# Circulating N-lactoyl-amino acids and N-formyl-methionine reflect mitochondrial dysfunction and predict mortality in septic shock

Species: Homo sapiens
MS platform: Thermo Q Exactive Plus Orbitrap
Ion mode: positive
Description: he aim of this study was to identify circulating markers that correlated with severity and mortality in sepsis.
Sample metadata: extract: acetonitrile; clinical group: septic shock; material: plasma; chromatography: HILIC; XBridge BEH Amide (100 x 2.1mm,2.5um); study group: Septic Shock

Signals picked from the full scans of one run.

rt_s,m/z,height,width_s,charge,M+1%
204,167.045,2.0e5,7,-,-
204,269.074,1.9e5,8,-,-
204,585.270,1.7e5,9,1,46
204,375.154,1.3e5,8,-,-
204,188.071,1.1e5,18,-,-
204,272.059,9.6e4,9,-,-
204,154.061,9.5e4,9,-,-
206,142.086,4.8e5,9,-,-
206,201.076,1.1e5,8,-,-
206,132.102,9.8e4,7,-,-
207,251.102,7.8e5,9,1,12
207,296.134,5.5e5,11,-,-
207,229.082,3.8e5,8,-,-
207,156.077,2.7e5,9,-,-
207,133.049,2.7e5,7,-,-
207,272.185,2.1e5,10,-,-
207,211.071,1.9e5,9,-,-
207,201.087,1.7e5,8,-,-
207,141.055,1.6e5,11,-,-
207,240.123,1.5e5,11,-,-
207,346.204,1.5e5,14,-,-
207,219.080,1.4e5,9,-,-
207,181.060,1.2e5,9,-,-
207,280.075,8.0e4,7,-,-
208,278.069,4.4e5,11,-,-
208,139.050,4.4e5,8,-,-
208,100.112,4.2e5,6,-,-
208,160.133,4.0e5,9,-,-
208,377.100,3.5e5,15,-,-
208,149.071,3.1e5,15,-,-
208,114.128,2.6e5,9,-,-
208,306.125,2.5e5,11,-,-
208,157.061,2.4e5,7,-,-
208,111.055,2.2e5,49,-,-
208,269.149,2.1e5,9,-,-
208,97.028,2.1e5,8,-,-
208,159.065,2.1e5,9,-,-
208,201.102,2.0e5,12,-,-
208,159.051,2.0e5,7,-,-
208,207.059,1.6e5,30,-,-
